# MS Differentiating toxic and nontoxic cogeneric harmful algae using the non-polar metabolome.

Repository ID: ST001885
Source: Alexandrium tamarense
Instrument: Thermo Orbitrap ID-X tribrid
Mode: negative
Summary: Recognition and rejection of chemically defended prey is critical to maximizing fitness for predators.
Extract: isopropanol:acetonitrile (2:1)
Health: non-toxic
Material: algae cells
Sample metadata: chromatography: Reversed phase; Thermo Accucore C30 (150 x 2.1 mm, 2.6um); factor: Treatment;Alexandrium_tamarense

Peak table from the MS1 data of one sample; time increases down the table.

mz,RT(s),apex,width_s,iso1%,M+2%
363.139,49,1.9e5,5,-,-
280.047,49,1.8e5,3,-,-
409.164,49,1.8e5,8,-,-
471.144,49,1.8e5,6,-,-
237.044,49,1.8e5,8,-,-
347.126,49,1.8e5,9,-,-
425.138,49,1.8e5,2,-,-
435.099,49,1.8e5,4,-,-
727.334,49,1.8e5,3,-,-
376.218,49,1.7e5,5,-,-
485.159,49,1.7e5,7,-,-
393.123,49,1.6e5,3,-,-
475.130,49,1.5e5,4,-,-
508.196,49,1.4e5,3,-,-
313.062,49,1.3e5,3,-,-
289.085,49,1.3e5,3,-,-
465.154,49,1.3e5,5,-,-
281.061,49,1.2e5,3,-,-
459.143,49,1.2e5,4,-,-
462.191,49,1.1e5,2,-,-
437.096,49,1.1e5,3,-,-
315.100,49,1.1e5,3,-,-
385.106,49,1.0e5,4,-,-
168.038,49,1.0e5,3,-,-
466.186,50,5.9e5,9,-,-
483.180,50,5.4e5,9,-,-
747.315,50,5.3e5,8,45,33
361.142,50,5.1e5,5,-,-
295.119,50,4.8e5,10,-,-
391.153,50,4.8e5,8,23,33
403.153,50,4.4e5,9,33,39
387.158,50,3.9e5,10,-,-
401.137,50,3.4e5,9,-,-
525.168,50,2.6e5,8,-,-
377.137,50,2.5e5,9,-,-
375.158,50,2.2e5,10,-,-
477.190,50,2.1e5,9,-,-
765.326,50,1.9e5,6,-,-
711.339,50,1.9e5,10,-,-
351.121,50,1.9e5,8,-,-
409.127,50,1.8e5,7,-,-
449.159,50,1.7e5,9,-,-
467.160,50,1.6e5,4,-,-
423.124,50,1.6e5,3,-,-
779.342,50,1.5e5,3,-,-
335.127,50,1.4e5,8,-,-
172.830,50,1.4e5,4,-,-
381.168,50,1.3e5,4,-,-
459.161,50,1.3e5,3,-,-
187.083,50,1.2e5,4,-,-
308.054,50,1.2e5,4,-,-
533.254,50,1.2e5,3,-,-
555.200,50,1.1e5,6,-,-
531.256,50,1.1e5,4,-,-
507.157,50,5.9e5,9,33,74
485.196,50,4.1e5,10,-,-
749.331,50,4.0e5,5,-,-
387.122,50,3.0e5,9,-,-
406.127,50,2.9e5,6,-,-
415.138,50,2.8e5,3,-,-
733.317,50,2.7e5,8,-,-
375.139,50,2.4e5,3,-,-
437.114,50,2.3e5,8,-,-
435.143,50,2.1e5,10,-,-
447.143,50,2.0e5,9,-,-
463.175,50,2.0e5,8,-,-
503.206,50,1.7e5,9,-,-
743.365,50,1.7e5,3,-,-
439.153,50,1.6e5,11,-,-
521.154,50,1.5e5,6,-,-
305.945,50,1.5e5,3,-,-
213.044,50,1.2e5,4,-,-
409.119,50,1.2e5,8,-,-
377.174,50,1.1e5,8,-,-
425.159,50,1.1e5,3,-,-
407.148,51,2.7e5,9,-,-
445.164,51,2.6e5,10,-,-
217.030,51,2.4e5,10,-,-
487.175,51,2.2e5,10,-,-
443.148,51,2.1e5,8,-,-
467.153,51,2.0e5,3,-,-
759.360,51,1.9e5,10,-,-
307.119,51,1.9e5,8,-,-
417.132,51,1.9e5,9,-,-
357.155,51,1.8e5,10,-,-
353.137,51,1.7e5,7,-,-
433.127,51,1.6e5,6,-,-
427.153,51,1.4e5,3,-,-
390.934,51,1.3e5,4,-,-
296.036,51,1.0e5,4,-,-
370.151,52,3.1e5,7,-,-
393.168,52,2.1e5,9,-,-
369.111,52,2.0e5,7,-,-
179.038,52,1.5e5,8,-,-
487.193,52,1.5e5,5,-,-
521.173,52,1.4e5,5,-,-
477.146,52,1.4e5,9,-,-
1161.685,52,1.2e5,3,-,-
373.142,52,5.5e5,9,-,-
421.164,52,4.3e5,7,-,-
501.191,52,3.8e5,9,-,-
331.095,52,2.7e5,10,-,-
519.157,52,2.7e5,8,-,-
491.162,52,2.4e5,8,-,-
767.297,52,2.3e5,8,-,-
327.120,52,2.3e5,12,-,-
716.474,52,2.2e5,8,-,-
406.136,52,2.2e5,8,-,-
447.180,52,2.0e5,9,-,-
473.159,52,1.9e5,8,-,-
487.211,52,1.9e5,14,-,-
439.130,52,1.9e5,9,-,-
365.118,52,1.8e5,9,-,-
545.131,52,1.8e5,8,-,-
484.183,52,1.7e5,8,-,-
352.140,52,1.7e5,9,-,-
537.168,52,1.6e5,6,-,-
455.148,52,1.6e5,9,-,-
499.211,52,1.5e5,7,-,-
356.135,52,1.5e5,7,-,-
437.182,52,1.4e5,3,-,-
439.111,52,1.4e5,4,-,-
457.133,52,1.3e5,8,-,-
773.969,52,1.2e5,3,-,-
731.320,53,6.4e5,8,44,-
489.303,53,5.3e5,9,-,-
363.121,53,5.1e5,9,-,-
425.174,53,4.1e5,8,-,-
321.092,53,3.2e5,9,-,-
395.127,53,3.1e5,7,-,-
441.169,53,2.8e5,10,-,-
243.099,53,2.7e5,14,-,-
381.155,53,2.6e5,11,-,-
499.175,53,2.5e5,8,-,-
417.169,53,2.4e5,9,40,-
725.317,53,2.3e5,8,-,-
729.305,53,2.3e5,9,73,-
229.091,53,2.2e5,7,-,-
237.114,53,2.1e5,11,-,-
349.142,53,2.0e5,8,-,-
468.183,53,1.9e5,8,-,-
773.376,53,1.9e5,10,-,-
343.131,53,1.8e5,8,-,-
463.211,53,1.7e5,7,-,-
389.155,53,1.6e5,11,-,-
783.292,53,1.6e5,8,-,-
421.200,53,1.5e5,7,-,-
421.187,53,1.5e5,10,-,-
764.314,53,1.5e5,6,-,-
416.156,53,1.4e5,9,-,-
179.056,53,1.4e5,7,-,-
409.107,53,1.4e5,7,-,-
423.116,53,1.2e5,6,-,-
207.837,53,5.3e5,7,-,-
431.148,53,4.9e5,9,-,-
381.132,53,4.7e5,9,-,-
173.030,53,3.5e5,10,-,-
421.143,53,3.3e5,6,-,-
407.103,53,3.2e5,8,-,-
405.169,53,3.0e5,8,-,-
1512.971,53,2.9e5,4,74,51
165.022,53,2.8e5,9,-,-
535.152,53,2.6e5,9,-,-
346.133,53,2.6e5,8,-,-
203.799,53,2.6e5,7,-,-
469.201,53,2.5e5,8,-,-
413.174,53,2.2e5,10,-,-
377.160,53,2.2e5,9,-,-
261.138,53,2.1e5,8,-,-
585.231,53,2.1e5,7,-,-
291.124,53,2.1e5,10,-,-
279.124,53,2.0e5,13,-,-
379.153,53,2.0e5,8,-,-
311.114,53,2.0e5,10,-,-
166.833,53,1.9e5,6,-,-
291.101,53,1.8e5,7,-,-
325.085,53,1.8e5,6,-,-
433.145,53,1.7e5,8,-,-
199.098,53,1.6e5,4,-,-
475.211,53,1.6e5,8,-,-
401.174,53,1.5e5,8,-,-
451.138,53,1.5e5,8,-,-
695.344,53,1.4e5,6,-,-
338.125,53,1.4e5,6,-,-
181.017,53,1.4e5,7,-,-
471.180,54,4.2e5,10,32,38
715.326,54,3.7e5,9,45,37
433.164,54,3.6e5,9,-,-
393.132,54,3.3e5,9,-,-
779.305,54,3.2e5,10,58,-
407.129,54,2.9e5,8,-,-
459.180,54,2.8e5,9,-,-
351.145,54,2.8e5,11,-,-
421.119,54,2.7e5,7,-,-
429.169,54,2.5e5,10,-,-
439.174,54,2.4e5,8,-,-
543.207,54,2.4e5,6,-,-
347.150,54,2.4e5,8,-,-
543.134,54,2.3e5,8,-,-
423.135,54,2.3e5,7,-,-
467.170,54,2.3e5,7,-,-
417.150,54,2.3e5,9,-,-
301.085,54,2.2e5,6,-,-
333.134,54,2.1e5,8,-,-
313.129,54,2.1e5,10,-,-
763.347,54,2.1e5,6,-,-
761.295,54,1.9e5,9,-,-
405.088,54,1.9e5,7,-,-
407.184,54,1.9e5,8,-,-
491.206,54,1.8e5,5,-,-
399.158,54,1.8e5,9,-,-
761.331,54,1.8e5,7,-,-
331.155,54,1.8e5,8,-,-
595.260,54,1.8e5,10,-,-
391.108,54,1.8e5,10,-,-
437.195,54,1.7e5,8,-,-
391.116,54,1.5e5,7,-,-
509.172,54,1.4e5,6,-,-
387.181,54,1.4e5,8,-,-
451.211,54,1.3e5,6,-,-
444.224,54,1.3e5,6,-,-
200.999,54,1.2e5,5,-,-
521.217,54,1.1e5,7,-,-
415.153,54,5.8e5,9,-,-
343.139,54,4.4e5,10,-,-
424.183,54,4.2e5,9,-,-
763.310,54,3.3e5,7,-,-
483.149,54,3.2e5,7,-,-
385.142,54,2.8e5,9,-,-
741.312,54,2.8e5,8,-,-
497.335,54,2.8e5,9,-,-
501.196,54,2.6e5,9,-,-
453.190,54,2.6e5,8,-,-
509.165,54,2.2e5,6,-,-
459.112,54,2.2e5,10,-,-
287.114,54,2.0e5,11,-,-
537.149,54,1.9e5,5,-,-
393.155,54,1.9e5,11,-,-
457.200,54,1.9e5,10,-,-
433.200,54,1.9e5,6,-,-
409.187,54,1.9e5,8,-,-
379.176,54,1.9e5,10,-,-
464.119,54,1.8e5,6,-,-
461.109,54,1.8e5,8,-,-
745.300,54,1.7e5,10,-,-
197.082,54,1.6e5,4,-,-
383.129,54,1.6e5,8,-,-
407.171,54,1.2e5,7,-,-
259.119,55,6.4e5,10,-,-
205.840,55,5.3e5,9,-,-
265.109,55,4.1e5,7,-,-
467.154,55,3.7e5,5,-,-
239.761,55,3.3e5,5,-,-
173.435,55,3.0e5,11,-,-
243.756,55,2.8e5,4,-,-
365.160,55,2.5e5,11,-,-
223.098,55,2.4e5,7,-,-
777.326,55,2.3e5,10,-,-
361.165,55,2.1e5,10,-,-
255.823,55,2.1e5,11,-,-
449.195,55,2.1e5,7,-,-
273.125,55,2.0e5,8,-,-
227.060,55,2.0e5,10,-,-
241.758,55,2.0e5,8,-,-
771.360,55,2.0e5,9,-,-
403.176,55,1.9e5,7,-,-
371.171,55,1.9e5,10,-,-
359.163,55,1.8e5,11,-,-
383.171,55,1.8e5,10,-,-
187.098,55,1.7e5,10,-,-
409.101,55,1.7e5,9,-,-
427.171,55,1.7e5,8,-,-
563.244,55,1.7e5,8,-,-
423.203,55,1.7e5,7,-,-
441.127,55,1.5e5,8,-,-
397.111,55,1.4e5,4,-,-
375.139,55,1.4e5,3,-,-
255.124,55,1.4e5,12,-,-
515.170,55,1.4e5,8,-,-
295.155,55,1.3e5,10,-,-
359.150,55,6.0e5,7,31,-
155.865,55,5.6e5,7,-,-
311.150,55,4.9e5,10,-,-
309.135,55,4.4e5,10,-,-
561.247,55,3.3e5,11,-,-
337.166,55,3.1e5,10,-,-
353.160,55,3.1e5,9,-,-
1524.004,55,2.6e5,7,-,-
443.185,55,2.5e5,8,-,-
355.140,55,2.2e5,9,-,-
283.119,55,2.2e5,9,-,-
697.315,55,2.0e5,15,51,-
413.182,55,1.8e5,9,-,-
525.272,55,1.8e5,9,-,-
251.129,55,1.7e5,9,-,-
321.134,55,1.6e5,10,-,-
515.206,55,1.6e5,8,-,-
493.209,55,1.5e5,8,-,-
481.209,55,1.5e5,8,-,-
565.242,55,1.5e5,4,-,-
386.103,55,1.4e5,8,-,-
417.192,55,1.4e5,7,-,-
299.150,55,1.3e5,7,-,-
1017.507,55,1.3e5,6,-,-
729.341,55,1.3e5,9,-,-
501.227,55,1.2e5,4,-,-
741.349,56,5.9e5,10,43,-
735.345,56,4.8e5,6,47,-
751.339,56,3.7e5,6,48,-
243.124,56,3.1e5,9,-,-
577.242,56,3.0e5,9,-,-
465.214,56,2.5e5,7,-,-
293.140,56,2.4e5,8,-,-
341.160,56,2.2e5,13,-,-
389.197,56,2.2e5,8,-,-
773.339,56,2.2e5,9,-,-
397.187,56,2.1e5,7,-,-
493.185,56,2.0e5,10,-,-
307.155,56,1.8e5,8,-,-
301.120,56,1.7e5,9,-,-
349.165,56,1.7e5,10,-,-
463.148,56,1.7e5,10,-,-
213.113,56,1.7e5,3,-,-
391.176,56,1.7e5,4,-,-
431.184,56,1.6e5,10,-,-
241.109,56,1.6e5,9,-,-
434.159,56,1.6e5,5,-,-
211.098,56,1.5e5,3,-,-
425.132,56,1.5e5,9,-,-
427.190,56,1.5e5,6,-,-
433.187,56,1.4e5,4,-,-
437.218,56,1.3e5,10,-,-
393.192,56,1.3e5,4,-,-
288.937,56,1.3e5,10,-,-
559.231,56,1.3e5,7,-,-
703.190,56,1.2e5,7,-,-
269.140,56,1.2e5,6,-,-
281.140,56,1.2e5,6,-,-
283.101,56,1.2e5,3,-,-
622.336,56,1.1e5,4,-,-
431.172,56,4.7e5,7,-,-
181.054,56,4.1e5,10,-,-
757.344,56,3.9e5,10,45,-
677.333,56,3.2e5,13,-,-
405.192,56,3.2e5,7,-,-
357.147,56,3.0e5,10,-,-
263.129,56,2.9e5,12,-,-
473.195,56,2.5e5,10,-,-
367.176,56,2.4e5,10,-,-
699.331,56,2.3e5,8,-,-
425.182,56,2.2e5,8,-,-
371.163,56,2.2e5,9,-,-
395.171,56,2.2e5,10,-,-
405.156,56,2.0e5,9,-,-
339.145,56,1.9e5,10,-,-
393.124,56,1.8e5,9,-,-
563.262,56,1.8e5,11,-,-
445.156,56,1.8e5,9,-,-
221.119,56,1.8e5,8,-,-
398.182,56,1.8e5,4,-,-
375.181,56,1.7e5,10,-,-
693.328,56,1.7e5,9,-,-
325.148,56,1.7e5,8,-,-
345.170,56,1.7e5,9,-,-
327.163,56,1.7e5,10,-,-
709.323,56,1.6e5,7,-,-
441.177,56,1.6e5,4,-,-
289.145,56,1.5e5,2,-,-
771.323,56,1.4e5,7,-,-
325.166,56,1.3e5,3,-,-
743.327,56,1.2e5,7,-,-
181.087,56,1.2e5,4,-,-
439.190,56,1.2e5,2,-,-
393.105,56,1.1e5,3,-,-
589.286,57,3.6e5,8,-,-
455.185,57,3.3e5,12,42,-
319.155,57,3.2e5,14,-,-
569.260,57,2.7e5,7,-,-
1522.999,57,2.7e5,6,-,-
355.131,57,2.5e5,10,-,-
415.161,57,2.4e5,6,-,-
195.103,57,2.4e5,8,-,-
574.295,57,2.0e5,9,-,-
461.151,57,2.0e5,9,-,-
579.257,57,2.0e5,10,-,-
395.121,57,1.9e5,9,-,-
407.163,57,1.7e5,7,-,-
381.192,57,1.7e5,9,-,-
757.381,57,1.7e5,7,-,-
467.229,57,1.5e5,7,-,-
287.104,57,1.4e5,8,-,-
407.208,57,1.4e5,4,-,-
227.129,57,1.2e5,4,-,-
287.096,57,1.2e5,7,-,-
315.181,57,1.2e5,6,-,-
587.271,58,5.5e5,8,43,-
221.082,58,5.4e5,7,-,-
425.176,58,4.6e5,8,-,-
163.840,58,3.6e5,6,-,-
341.179,58,3.3e5,8,-,-
